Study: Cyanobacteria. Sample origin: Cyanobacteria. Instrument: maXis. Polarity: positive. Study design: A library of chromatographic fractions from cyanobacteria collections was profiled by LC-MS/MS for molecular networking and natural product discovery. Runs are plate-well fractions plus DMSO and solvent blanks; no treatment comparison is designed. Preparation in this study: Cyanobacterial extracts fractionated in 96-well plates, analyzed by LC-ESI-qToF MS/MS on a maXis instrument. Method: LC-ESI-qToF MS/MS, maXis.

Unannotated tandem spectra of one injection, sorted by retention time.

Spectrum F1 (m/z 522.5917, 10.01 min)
80.111/0.03,
142.971/0.03,
221.945/0.04,
226.946/0.04,
249.902/0.04,
268.303/0.03,
270.318/0.03,
271.045/0.03,
283.253/0.03,
285.175/0.03,
285.243/0.03,
288.923/0.03,
296.332/0.03,
306.891/0.02,
318.926/0.03,
320.867/0.09,
325.118/0.03,
371.156/0.02,
386.873/0.03,
388.845/0.06,
435.300/0.04,
438.124/0.04,
456.193/0.03,
457.137/0.03,
463.221/0.03,
467.872/0.03,
474.212/0.03,
479.784/0.03,
485.691/0.03,
487.293/0.03,
488.333/0.14,
488.835/0.03,
489.320/0.04,
491.211/0.03,
522.596/1.00

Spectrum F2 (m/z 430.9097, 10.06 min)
144.986/0.08,
158.963/0.27,
159.972/0.09,
190.877/0.09,
202.863/0.07,
204.089/0.10,
221.193/0.06,
224.923/0.06,
226.951/1.00,
227.810/0.06,
227.958/0.09,
239.114/0.10,
252.878/0.13,
275.123/0.06,
292.260/0.07,
293.206/0.06,
294.882/0.07,
311.296/0.07,
313.177/0.07,
320.877/0.07,
328.273/0.09,
334.311/0.13,
346.168/0.05,
361.235/0.06,
361.283/0.07,
378.798/0.07,
395.996/0.07,
414.325/0.06,
427.328/0.08,
428.233/0.16,
428.304/0.09,
428.728/0.10,
428.806/0.07,
429.169/0.05,
429.253/0.11,
429.312/0.16

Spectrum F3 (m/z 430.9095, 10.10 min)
145.942/0.13,
146.971/0.09,
158.965/0.19,
205.126/0.12,
219.174/0.07,
226.952/1.00,
231.090/0.07,
275.167/0.07,
275.206/0.11,
278.893/0.08,
301.159/0.10,
312.287/0.09,
342.082/0.07,
353.161/0.08,
362.920/0.07,
366.860/0.08,
369.785/0.08,
370.785/0.11,
386.956/0.08,
389.725/0.11,
391.952/0.07,
428.233/0.07,
428.319/0.06,
429.319/0.05

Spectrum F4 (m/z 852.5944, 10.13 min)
121.110/0.16,
158.967/0.13,
178.091/0.11,
194.998/0.14,
214.972/0.19,
218.917/0.13,
218.976/0.12,
223.071/0.13,
226.951/0.22,
228.957/0.15,
242.921/0.11,
271.904/0.13,
278.912/0.14,
294.930/0.12,
306.888/0.12,
313.283/0.11,
332.114/0.14,
345.724/0.11,
410.156/0.12,
415.290/0.13,
424.900/0.13,
440.861/0.13,
448.356/0.13,
499.912/0.13,
509.138/0.11,
521.199/0.13,
630.773/0.13,
636.635/0.17,
637.668/0.12,
651.889/0.12,
696.866/0.13,
714.807/0.19,
832.525/0.12,
848.767/0.12,
850.602/1.00,
850.709/0.12

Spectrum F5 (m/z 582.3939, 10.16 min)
119.084/0.38,
134.963/0.40,
191.105/0.37,
220.954/0.40,
250.255/0.33,
264.879/0.41,
308.885/0.36,
345.306/0.32,
357.237/1.00,
361.202/0.33,
362.924/0.31,
379.911/0.33,
382.755/0.33,
428.905/0.38,
440.766/0.36,
444.865/0.32,
446.802/0.34,
450.803/0.32,
491.243/0.33,
493.557/0.37,
498.201/0.32,
511.927/0.29,
522.326/0.30,
533.240/0.36,
545.171/0.39,
549.842/0.33,
579.357/0.24,
580.435/0.43,
580.602/0.37

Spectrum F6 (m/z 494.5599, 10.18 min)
147.118/0.01,
158.967/0.02,
169.124/0.01,
189.026/0.01,
226.951/0.05,
270.311/0.02,
288.924/0.02,
288.959/0.01,
294.936/0.02,
319.183/0.01,
329.234/0.01,
340.787/0.01,
345.033/0.01,
357.144/0.01,
362.201/0.01,
362.925/0.01,
372.880/0.01,
376.671/0.02,
394.837/0.01,
395.233/0.01,
413.265/0.01,
429.064/0.02,
443.037/0.01,
453.779/0.01,
455.131/0.01,
457.075/0.01,
458.454/0.01,
463.282/0.01,
464.285/0.01,
474.326/0.02,
474.772/0.01,
480.321/0.01,
492.293/0.02,
492.483/0.01,
492.553/0.05,
494.566/1.00

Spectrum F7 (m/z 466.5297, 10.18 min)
140.024/0.06,
200.126/0.07,
201.045/0.06,
205.893/0.08,
210.112/0.06,
229.218/0.06,
242.285/0.06,
264.924/0.07,
270.332/0.06,
309.179/0.07,
321.063/0.08,
346.657/0.06,
357.174/0.06,
385.189/0.05,
399.199/0.07,
409.286/0.07,
424.175/0.06,
430.911/0.06,
460.216/0.05,
463.278/0.06,
463.777/0.06,
464.275/0.07,
464.795/0.06,
466.536/1.00

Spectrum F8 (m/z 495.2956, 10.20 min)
90.978/0.01,
226.952/0.03,
270.318/0.01,
288.923/0.01,
362.927/0.01,
495.302/1.00

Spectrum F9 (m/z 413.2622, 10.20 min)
112.989/0.07,
158.193/0.06,
200.033/0.05,
221.116/0.06,
270.126/0.06,
280.890/0.06,
295.210/0.05,
301.137/0.12,
341.280/0.06,
345.202/0.04,
356.798/0.05,
371.168/0.09,
372.170/0.04,
392.255/0.05,
410.271/0.07,
410.471/0.14,
411.260/0.06,
411.303/0.03,
411.374/0.04,
411.474/0.07,
413.266/1.00

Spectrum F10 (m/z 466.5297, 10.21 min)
181.989/0.06,
197.153/0.05,
206.897/0.05,
220.176/0.06,
243.120/0.04,
250.895/0.05,
261.946/0.05,
270.312/0.04,
282.313/0.05,
282.835/0.04,
288.688/0.06,
296.340/0.05,
298.870/0.04,
337.993/0.05,
345.221/0.04,
345.302/0.05,
357.144/0.05,
400.986/0.05,
406.176/0.04,
423.851/0.04,
424.224/0.04,
426.124/0.04,
463.209/0.04,
463.292/0.09,
463.757/0.05,
466.534/1.00

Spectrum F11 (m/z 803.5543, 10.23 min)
163.137/0.04,
177.114/0.05,
221.219/0.04,
226.952/0.06,
241.827/0.06,
244.004/0.04,
248.222/0.04,
274.252/0.04,
313.276/0.10,
318.770/0.04,
369.057/0.05,
369.210/0.04,
413.267/0.13,
442.776/0.05,
467.376/0.05,
476.329/0.04,
495.556/0.04,
497.308/0.18,
498.315/0.12,
498.899/0.09,
499.306/0.05,
522.580/0.05,
547.327/0.20,
548.327/0.06,
584.617/0.04,
607.367/0.04,
699.994/0.04,
734.545/0.04,
783.505/0.05,
793.738/0.04,
799.560/0.06,
800.569/0.12,
800.718/0.05,
801.575/0.13,
801.866/0.04,
803.564/1.00

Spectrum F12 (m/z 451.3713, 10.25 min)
107.084/0.07,
139.069/0.08,
233.187/0.09,
248.213/0.09,
256.295/0.07,
314.851/0.12,
323.219/0.08,
325.844/0.07,
339.223/0.06,
341.025/0.07,
381.292/0.06,
382.844/0.08,
384.950/0.09,
408.428/0.08,
413.273/0.09,
437.416/0.07,
446.141/0.07,
448.359/0.09,
449.287/0.09,
449.350/0.07,
449.468/0.09,
451.376/1.00

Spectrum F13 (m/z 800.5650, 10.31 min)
165.087/0.20,
189.165/0.22,
226.955/0.46,
226.997/0.27,
288.928/0.42,
289.250/0.23,
299.256/0.21,
313.274/0.38,
328.206/0.21,
363.283/0.20,
364.299/0.20,
371.168/0.20,
391.290/0.20,
424.889/0.36,
430.910/0.40,
434.368/0.20,
466.543/0.21,
471.742/0.25,
497.307/0.90,
498.304/0.28,
498.900/0.39,
540.738/0.24,
547.324/0.25,
550.253/0.21,
556.576/0.20,
584.597/0.20,
620.530/0.25,
663.368/0.20,
709.697/0.21,
737.209/0.20,
770.456/0.21,
774.914/0.23,
796.743/0.26,
798.577/1.00,
798.758/0.49,
800.568/0.89

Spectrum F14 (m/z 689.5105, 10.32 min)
158.960/0.08,
214.153/0.10,
216.922/0.10,
219.215/0.08,
226.951/0.21,
262.255/0.09,
272.206/0.12,
282.815/0.08,
288.922/0.16,
291.274/0.11,
305.279/0.08,
410.765/0.11,
418.924/0.09,
420.891/0.10,
430.916/0.19,
488.793/0.08,
510.221/0.08,
550.364/0.08,
556.761/0.09,
556.853/0.12,
566.885/0.09,
581.134/0.09,
584.473/0.09,
599.366/0.08,
620.410/0.09,
632.329/0.09,
632.414/0.10,
645.554/0.09,
661.615/0.17,
680.878/0.09,
686.442/0.17,
687.297/0.11,
687.430/0.12,
687.610/0.12,
687.985/0.12,
689.517/1.00

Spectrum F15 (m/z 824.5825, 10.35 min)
109.095/0.08,
122.106/0.10,
134.099/0.09,
158.963/0.09,
226.952/0.26,
233.172/0.08,
244.104/0.08,
270.148/0.09,
319.873/0.12,
330.918/0.11,
362.930/0.13,
394.707/0.09,
473.853/0.09,
502.925/0.09,
504.891/0.09,
536.102/0.08,
539.286/0.12,
540.303/0.13,
569.279/0.08,
582.597/0.19,
586.915/0.08,
611.631/0.10,
624.756/0.08,
648.617/0.09,
688.491/0.08,
697.455/0.10,
733.323/0.09,
754.529/0.08,
771.532/0.09,
813.741/0.09,
820.620/0.08,
820.716/0.12,
821.591/0.08,
821.674/0.12,
822.598/0.11,
824.593/1.00

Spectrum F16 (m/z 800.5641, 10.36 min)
121.101/0.15,
214.976/0.16,
226.952/0.68,
243.084/0.15,
313.272/0.22,
314.270/0.16,
322.870/0.14,
343.128/0.14,
363.292/0.19,
380.881/0.16,
397.289/0.16,
413.249/0.15,
424.412/0.15,
430.908/0.19,
497.308/0.65,
498.313/0.25,
498.897/0.28,
499.308/0.16,
502.242/0.15,
511.314/0.20,
542.516/0.15,
547.317/0.29,
548.335/0.17,
550.262/0.15,
556.579/0.19,
557.587/0.23,
584.767/0.14,
585.613/0.22,
669.054/0.15,
796.698/0.19,
797.333/0.15,
797.519/0.21,
797.579/0.18,
798.578/0.53,
798.713/0.16,
800.572/1.00

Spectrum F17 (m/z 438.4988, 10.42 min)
145.015/0.06,
214.257/0.06,
226.952/0.05,
227.047/0.05,
234.899/0.06,
267.789/0.05,
289.243/0.08,
301.221/0.06,
369.192/0.06,
399.199/0.06,
406.211/0.06,
421.367/0.06,
435.330/0.07,
435.712/0.05,
438.501/1.00

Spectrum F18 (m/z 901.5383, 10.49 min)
226.951/0.15,
460.221/0.05,
492.248/0.06,
493.262/0.08,
498.901/0.06,
505.224/0.05,
519.237/0.07,
520.244/0.12,
521.242/0.07,
522.259/0.04,
533.254/0.14,
534.254/0.07,
548.272/0.09,
549.276/0.07,
592.271/0.11,
593.272/0.29,
594.278/0.09,
595.266/0.04,
626.273/0.06,
627.275/0.13,
628.282/0.06,
634.861/0.06,
688.352/0.04,
702.870/0.05,
757.430/0.04,
758.429/0.06,
759.431/0.04,
770.870/0.04,
786.460/0.05,
815.505/0.04,
869.530/0.11,
870.520/0.04,
898.641/0.05,
899.457/0.04,
899.616/0.06,
901.548/1.00

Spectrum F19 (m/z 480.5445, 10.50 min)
113.131/0.04,
136.972/0.04,
157.046/0.05,
163.114/0.04,
175.978/0.06,
222.973/0.03,
227.134/0.04,
251.081/0.04,
255.235/0.04,
276.932/0.04,
279.086/0.04,
310.135/0.03,
343.124/0.04,
358.001/0.05,
365.270/0.04,
378.356/0.04,
392.255/0.05,
409.197/0.04,
409.326/0.05,
414.038/0.04,
422.831/0.05,
441.944/0.04,
457.197/0.04,
475.084/0.04,
478.280/0.04,
480.550/1.00

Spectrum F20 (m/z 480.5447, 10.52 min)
123.089/0.02,
158.966/0.02,
172.116/0.02,
216.925/0.02,
226.950/0.02,
243.940/0.03,
244.938/0.02,
253.883/0.02,
256.298/0.04,
283.173/0.02,
288.924/0.02,
294.251/0.02,
298.014/0.02,
299.194/0.02,
311.016/0.02,
311.230/0.02,
330.220/0.02,
369.456/0.02,
407.304/0.02,
413.351/0.02,
414.873/0.02,
425.890/0.02,
433.969/0.03,
441.290/0.02,
444.836/0.03,
451.159/0.02,
477.299/0.02,
478.240/0.02,
478.781/0.03,
480.551/1.00

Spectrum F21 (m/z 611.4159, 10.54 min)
118.093/0.05,
158.964/0.10,
200.954/0.06,
203.870/0.05,
214.162/0.06,
226.955/0.05,
227.104/0.04,
272.712/0.06,
279.192/0.15,
288.922/0.04,
290.209/0.04,
313.167/0.05,
331.183/0.04,
357.237/0.09,
380.772/0.06,
385.169/0.05,
399.354/0.07,
451.268/0.04,
504.318/0.05,
525.328/0.05,
532.858/0.04,
541.256/0.04,
541.316/0.07,
583.396/0.04,
584.526/0.04,
608.410/0.04,
608.679/0.04,
608.830/0.05,
608.944/0.05,
609.405/0.03,
609.456/0.05,
609.538/0.12,
611.424/1.00

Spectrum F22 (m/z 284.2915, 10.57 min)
134.095/0.06,
151.117/0.05,
160.108/0.05,
175.007/0.05,
184.889/0.05,
200.991/0.06,
215.024/0.04,
236.833/0.05,
247.235/0.05,
269.203/0.06,
278.918/0.05,
282.276/0.07,
284.293/1.00

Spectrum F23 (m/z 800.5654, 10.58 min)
144.082/0.16,
157.098/0.24,
158.966/0.34,
203.075/0.26,
216.960/0.20,
226.951/0.34,
240.912/0.16,
252.875/0.14,
285.236/0.15,
288.923/0.15,
290.181/0.18,
341.314/0.20,
342.298/0.15,
422.900/0.20,
424.900/0.22,
426.234/0.14,
433.305/0.18,
470.259/0.15,
497.311/0.15,
504.349/0.15,
519.289/0.25,
525.330/0.23,
526.336/0.24,
530.746/0.15,
544.431/0.19,
556.583/0.29,
584.613/0.25,
588.533/0.16,
589.186/0.15,
592.636/0.19,
694.660/0.15,
703.368/0.18,
797.683/0.18,
798.512/0.15,
798.573/0.52,
800.571/1.00

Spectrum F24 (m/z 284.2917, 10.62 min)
62.051/0.13,
111.112/0.11,
175.139/0.08,
181.115/0.08,
217.887/0.12,
230.865/0.09,
232.871/0.11,
268.296/0.09,
284.294/1.00

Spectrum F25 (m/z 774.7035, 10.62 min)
90.980/0.11,
123.089/0.11,
133.087/0.11,
135.108/0.15,
147.088/0.11,
226.951/0.22,
246.182/0.13,
247.833/0.11,
263.161/0.12,
274.258/0.11,
277.193/0.12,
278.181/0.12,
288.930/0.10,
295.073/0.10,
368.266/0.14,
371.148/0.11,
430.903/0.14,
438.505/0.20,
472.475/0.11,
500.908/0.12,
504.845/0.12,
525.847/0.13,
537.211/0.11,
560.518/0.27,
561.520/0.12,
588.546/0.17,
589.549/0.12,
645.566/0.36,
656.943/0.11,
672.601/0.26,
673.612/0.24,
770.640/0.13,
771.490/0.22,
772.863/0.20,
773.018/0.11,
774.707/1.00

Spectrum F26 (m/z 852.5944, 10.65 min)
105.071/0.08,
201.168/0.09,
216.972/0.08,
223.124/0.07,
226.949/0.22,
235.091/0.07,
235.127/0.07,
247.226/0.08,
284.809/0.07,
288.928/0.08,
292.906/0.08,
329.240/0.08,
341.378/0.08,
379.921/0.07,
397.232/0.07,
415.144/0.08,
435.794/0.09,
456.831/0.07,
474.277/0.08,
475.235/0.08,
476.329/0.09,
494.566/0.08,
583.006/0.09,
583.900/0.07,
587.570/0.07,
636.679/0.09,
716.611/0.12,
717.609/0.09,
717.782/0.07,
718.610/0.10,
752.643/0.07,
787.008/0.08,
816.057/0.08,
850.602/0.89,
851.040/0.11,
852.602/1.00

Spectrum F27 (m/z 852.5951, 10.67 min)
136.053/0.08,
201.163/0.07,
216.969/0.07,
226.955/0.11,
244.848/0.08,
270.096/0.07,
309.155/0.07,
334.101/0.07,
342.314/0.10,
376.003/0.07,
383.402/0.07,
401.952/0.08,
416.415/0.07,
430.911/0.08,
432.300/0.07,
438.499/0.14,
444.907/0.07,
456.836/0.08,
494.555/0.11,
495.565/0.15,
506.766/0.08,
509.494/0.07,
566.897/0.07,
610.625/0.10,
636.635/0.15,
637.652/0.08,
713.872/0.08,
716.611/0.18,
717.615/0.21,
718.619/0.13,
719.837/0.09,
846.856/0.07,
849.584/0.10,
850.608/0.60,
850.786/0.07,
852.606/1.00

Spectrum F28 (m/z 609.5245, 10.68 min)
162.064/0.67,
187.935/0.48,
212.107/0.60,
223.023/0.75,
231.138/0.68,
254.981/0.52,
270.980/0.65,
282.316/0.69,
283.262/1.00,
336.925/0.49,
350.354/0.53,
362.933/0.56,
368.348/0.69,
401.058/0.55,
401.820/0.63,
407.147/0.49,
411.301/0.63,
428.357/0.63,
460.873/0.75,
474.950/0.49,
498.814/0.71,
510.833/0.52,
520.563/0.59,
530.784/0.53,
545.148/0.53,
563.307/0.72,
577.375/0.52,
585.407/0.52,
593.093/0.60,
606.428/0.61,
606.643/0.56,
606.888/0.52,
607.560/0.51,
607.894/0.53

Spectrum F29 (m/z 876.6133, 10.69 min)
128.064/0.14,
136.049/0.12,
198.087/0.13,
214.972/0.13,
226.953/0.52,
262.936/0.18,
265.969/0.13,
284.293/0.14,
289.166/0.13,
293.057/0.14,
306.121/0.13,
365.139/0.13,
401.110/0.13,
434.952/0.13,
456.734/0.14,
474.798/0.17,
498.917/0.14,
522.595/0.17,
526.241/0.12,
553.216/0.18,
593.282/0.12,
595.344/0.13,
596.909/0.12,
609.455/0.12,
632.600/0.13,
634.622/0.22,
635.648/0.13,
657.196/0.12,
662.558/0.16,
713.912/0.17,
768.727/0.14,
774.842/0.18,
872.759/0.12,
873.750/0.14,
874.596/0.16,
876.619/1.00

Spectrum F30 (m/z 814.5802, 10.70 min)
119.086/0.09,
150.131/0.08,
200.950/0.07,
214.969/0.11,
216.968/0.08,
226.951/0.14,
262.188/0.07,
277.174/0.07,
280.107/0.07,
288.923/0.07,
301.238/0.07,
314.285/0.07,
322.260/0.09,
337.858/0.08,
362.944/0.08,
363.930/0.07,
372.158/0.08,
379.915/0.07,
480.570/0.07,
495.562/0.07,
515.472/0.09,
540.812/0.07,
541.799/0.07,
546.152/0.07,
570.596/0.21,
571.598/0.11,
592.401/0.09,
598.634/0.07,
612.973/0.08,
683.061/0.08,
785.531/0.08,
786.017/0.09,
812.430/0.08,
812.594/0.34,
812.810/0.09,
814.588/1.00

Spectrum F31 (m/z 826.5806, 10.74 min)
158.962/0.06,
214.970/0.07,
216.969/0.06,
221.083/0.06,
223.139/0.07,
230.182/0.08,
239.243/0.07,
262.922/0.06,
269.961/0.07,
288.918/0.14,
290.154/0.07,
305.870/0.09,
348.891/0.06,
377.195/0.06,
382.824/0.07,
401.264/0.07,
411.304/0.07,
438.519/0.06,
441.283/0.08,
473.159/0.07,
481.852/0.07,
494.551/0.13,
518.806/0.08,
551.835/0.07,
555.473/0.06,
582.599/0.18,
583.600/0.10,
583.808/0.08,
612.621/0.09,
653.403/0.06,
657.571/0.07,
685.871/0.08,
763.019/0.06,
823.538/0.10,
824.588/0.63,
826.587/1.00

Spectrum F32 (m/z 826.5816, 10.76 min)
134.956/0.07,
146.072/0.07,
194.085/0.07,
258.220/0.08,
290.931/0.09,
344.889/0.07,
364.223/0.07,
372.196/0.07,
401.202/0.07,
402.810/0.07,
405.170/0.09,
430.927/0.08,
439.509/0.08,
441.292/0.07,
475.318/0.08,
483.970/0.08,
494.564/0.08,
495.566/0.08,
496.324/0.08,
501.890/0.07,
504.801/0.07,
571.460/0.07,
582.591/0.12,
610.633/0.10,
611.820/0.07,
617.766/0.07,
640.926/0.07,
644.568/0.08,
702.130/0.07,
783.535/0.07,
810.752/0.07,
822.578/0.07,
823.521/0.11,
823.666/0.10,
824.593/0.42,
826.592/1.00

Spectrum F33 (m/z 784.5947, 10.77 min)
158.960/0.09,
160.124/0.10,
170.153/0.08,
174.934/0.08,
200.960/0.13,
226.951/0.26,
237.103/0.08,
242.921/0.11,
262.926/0.10,
311.265/0.10,
320.874/0.10,
339.198/0.09,
367.256/0.08,
384.030/0.10,
442.861/0.08,
460.352/0.09,
488.851/0.08,
494.565/0.12,
513.887/0.09,
516.878/0.08,
614.723/0.08,
641.394/0.09,
644.629/0.08,
689.609/0.08,
702.874/0.08,
715.466/0.15,
716.616/1.00,
716.697/0.17,
717.453/0.08,
717.564/0.10,
717.617/0.23,
718.618/0.12,
738.594/0.08,
780.560/0.09,
782.547/0.17,
782.725/0.13

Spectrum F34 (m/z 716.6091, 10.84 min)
101.003/0.05,
135.097/0.05,
173.151/0.04,
176.105/0.05,
200.952/0.04,
202.994/0.04,
226.951/0.10,
230.872/0.04,
235.134/0.04,
242.850/0.04,
242.931/0.05,
269.864/0.04,
310.086/0.04,
310.886/0.04,
316.302/0.04,
321.316/0.04,
345.292/0.04,
362.920/0.04,
379.907/0.06,
424.891/0.05,
430.906/0.07,
439.372/0.04,
495.570/0.07,
557.353/0.04,
559.695/0.05,
560.463/0.05,
584.917/0.05,
597.814/0.05,
658.656/0.04,
697.156/0.05,
706.826/0.05,
712.499/0.04,
713.410/0.10,
713.576/0.05,
714.640/0.27,
716.618/1.00

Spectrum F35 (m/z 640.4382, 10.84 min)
128.107/0.06,
135.051/0.05,
158.957/0.05,
191.147/0.06,
211.074/0.06,
220.940/0.06,
226.953/0.09,
232.029/0.05,
243.943/0.05,
251.185/0.08,
294.927/0.05,
301.187/0.05,
302.213/0.05,
319.254/0.06,
338.250/0.06,
341.244/0.15,
357.152/0.06,
359.253/0.05,
361.115/0.05,
366.852/0.05,
367.161/0.06,
423.282/0.05,
427.786/0.05,
438.521/0.06,
480.854/0.07,
554.894/0.07,
606.928/0.06,
619.415/0.08,
621.056/0.05,
637.393/0.08,
637.490/0.13,
637.597/0.05,
638.415/0.09,
638.666/0.06,
638.782/0.05,
640.444/1.00

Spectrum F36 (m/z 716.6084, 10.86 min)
135.078/0.06,
144.078/0.05,
158.964/0.05,
183.170/0.05,
200.950/0.05,
214.164/0.06,
216.931/0.05,
219.920/0.05,
220.942/0.05,
226.953/0.18,
237.152/0.05,
256.015/0.06,
301.204/0.05,
319.300/0.05,
362.926/0.05,
387.274/0.05,
413.241/0.05,
425.217/0.05,
425.315/0.05,
430.909/0.08,
441.880/0.07,
446.893/0.07,
447.902/0.17,
480.555/0.07,
495.274/0.05,
495.585/0.05,
502.457/0.05,
566.367/0.07,
567.889/0.06,
583.869/0.06,
658.630/0.05,
713.633/0.05,
714.107/0.08,
714.476/0.05,
714.649/0.35,
716.617/1.00

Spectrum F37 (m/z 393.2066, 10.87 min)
150.033/0.13,
158.973/0.13,
178.992/0.09,
193.089/0.12,
226.953/0.22,
227.960/0.09,
250.939/0.10,
258.124/0.10,
272.946/0.11,
288.929/0.09,
298.691/0.09,
317.188/0.10,
324.058/0.10,
333.163/0.09,
346.784/0.09,
350.805/0.09,
353.992/0.08,
390.272/0.05,
391.113/0.10,
393.210/1.00

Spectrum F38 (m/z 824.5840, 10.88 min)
106.956/0.06,
118.128/0.07,
124.144/0.06,
135.099/0.06,
158.960/0.06,
210.150/0.08,
226.949/0.08,
242.998/0.06,
245.001/0.06,
337.339/0.07,
354.261/0.06,
362.930/0.06,
364.260/0.07,
393.178/0.06,
464.885/0.06,
483.344/0.07,
488.789/0.06,
494.521/0.06,
494.556/0.11,
495.553/0.10,
530.866/0.07,
582.603/0.11,
583.602/0.11,
608.747/0.06,
610.630/0.06,
622.881/0.06,
624.837/0.07,
684.794/0.06,
690.829/0.06,
701.666/0.06,
738.519/0.06,
821.586/0.14,
822.541/0.07,
822.598/0.07,
822.757/0.10,
824.592/1.00

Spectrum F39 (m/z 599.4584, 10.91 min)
132.993/0.09,
158.963/0.11,
175.116/0.09,
184.887/0.19,
226.950/0.23,
227.960/0.15,
234.098/0.09,
243.182/0.10,
257.265/0.10,
263.165/0.09,
279.196/0.11,
280.194/0.18,
294.210/0.09,
314.327/0.10,
314.856/0.10,
321.169/0.47,
322.168/0.17,
323.178/0.10,
339.180/0.10,
355.255/0.09,
362.928/0.14,
374.850/0.10,
410.233/0.14,
482.764/0.12,
483.760/0.09,
487.699/0.11,
530.523/0.09,
558.542/0.09,
574.318/0.11,
578.351/0.09,
596.376/0.18,
596.624/0.09,
597.298/0.10,
597.407/0.10,
597.597/0.17,
599.465/1.00

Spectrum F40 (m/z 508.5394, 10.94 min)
103.094/0.04,
111.054/0.03,
144.075/0.03,
220.936/0.03,
227.126/0.04,
250.230/0.03,
251.125/0.03,
256.261/0.08,
257.276/0.06,
260.123/0.04,
284.301/0.11,
285.304/0.04,
289.115/0.04,
304.902/0.04,
306.892/0.03,
310.763/0.03,
312.826/0.04,
313.343/0.04,
327.899/0.04,
342.723/0.04,
343.121/0.04,
371.165/0.04,
372.175/0.04,
373.976/0.03,
425.196/0.04,
439.159/0.04,
441.326/0.04,
463.994/0.04,
469.557/0.03,
495.013/0.04,
505.339/0.04,
505.415/0.04,
506.564/0.05,
508.547/1.00
